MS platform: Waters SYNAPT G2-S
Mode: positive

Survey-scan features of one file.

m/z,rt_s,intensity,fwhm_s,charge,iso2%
249.257,725,8.5e3,14,1,-
109.101,725,8.4e3,16,-,-
549.484,725,7.9e3,11,1,-
480.342,725,7.9e3,5,-,-
599.501,725,7.8e3,15,1,-
299.294,725,7.3e3,15,1,-
732.550,726,1.5e5,43,1,11
381.296,726,8.5e4,17,1,-
678.503,726,3.7e4,19,1,-
834.596,726,1.4e4,36,1,-
756.548,726,7.2e3,18,-,-
482.358,727,1.4e4,4,-,-
386.398,728,1.2e4,5,-,-
205.122,729,1.2e4,5,-,-
149.060,729,1.0e4,5,-,-
315.192,729,9.4e3,5,-,-
724.523,731,1.4e4,16,-,-
898.605,734,7.1e3,5,1,-
355.283,735,2.0e4,5,-,-
395.275,735,2.0e4,5,-,-
661.179,735,1.0e4,7,-,-
593.326,735,7.2e3,6,-,-
575.099,736,5.7e5,5,1,6
597.081,736,5.6e5,5,1,6
592.125,736,1.6e5,5,1,7
613.054,736,9.1e4,5,1,13
620.156,736,6.6e4,6,1,7
618.141,736,5.0e4,5,1,-
659.167,736,3.1e4,6,1,-
688.158,736,2.1e4,5,1,8
854.579,736,1.6e4,6,1,19
632.157,736,1.0e4,5,-,-
810.554,737,2.8e4,6,1,13
633.154,737,1.3e4,6,-,-
815.508,737,6.8e3,7,1,21
766.529,739,4.9e4,7,1,15
771.483,739,1.2e4,6,1,12
787.458,739,8.6e3,6,1,-
722.501,740,5.6e4,6,1,-
427.278,740,2.3e4,9,1,-
727.456,740,1.4e4,6,1,-
743.431,740,1.0e4,6,1,21
678.477,741,6.6e4,5,1,10
661.450,741,7.6e3,7,-,-
683.430,742,1.5e4,6,1,-
699.404,742,1.1e4,5,1,-
634.449,743,5.7e4,6,1,9
639.404,743,1.6e4,6,1,-
655.378,743,1.0e4,6,1,-
617.423,743,7.8e3,6,1,-
368.424,744,8.2e4,4,1,4
611.352,744,9.6e3,7,1,-
573.397,744,9.5e3,7,1,-
590.423,745,5.0e4,6,1,9
595.378,745,1.7e4,6,1,21
546.397,746,4.0e4,7,1,7
551.353,746,1.9e4,6,1,-
529.371,746,1.1e4,6,1,-
567.327,746,9.1e3,6,1,-
507.326,747,2.4e4,7,1,-
502.371,747,2.0e4,7,1,-
754.532,747,1.7e4,50,-,-
414.429,747,1.4e4,4,1,-
485.345,747,1.3e4,7,1,-
758.565,748,1.9e5,41,1,13
463.300,748,2.2e4,6,1,8
419.275,748,1.4e4,7,1,-
441.319,748,9.7e3,7,1,-
523.302,748,6.8e3,8,-,-
285.242,752,2.0e4,5,-,-
770.506,755,9.3e3,32,1,-
755.536,755,8.1e3,50,-,-
369.350,756,1.2e5,33,1,4
666.636,756,1.6e4,28,1,12
796.521,756,1.4e4,30,1,-
309.203,757,1.7e4,5,1,-
415.035,758,7.6e3,8,1,26
780.547,760,2.4e4,45,-,-
441.295,761,1.3e4,21,1,10
325.236,761,8.0e3,4,-,-
285.242,762,1.0e5,5,1,2
413.264,762,1.8e4,12,-,-
621.307,765,3.3e4,7,1,9
643.289,765,2.0e4,7,1,-
781.551,765,1.2e4,41,-,-
514.532,765,8.9e3,4,-,-
659.263,765,8.5e3,6,-,-
521.316,766,1.8e4,6,1,6
644.490,767,7.0e3,6,-,-
845.103,768,1.6e4,5,1,-
840.147,768,7.5e3,5,-,-
485.110,769,1.7e6,6,1,27
429.087,769,1.2e6,5,1,26
281.051,769,8.0e5,5,1,15
355.069,769,6.8e5,5,1,20
341.017,769,4.6e5,5,1,20
445.118,769,4.2e5,5,1,28
501.084,769,4.1e5,6,1,34
207.032,769,2.6e5,5,1,10
223.063,769,1.3e5,5,1,11
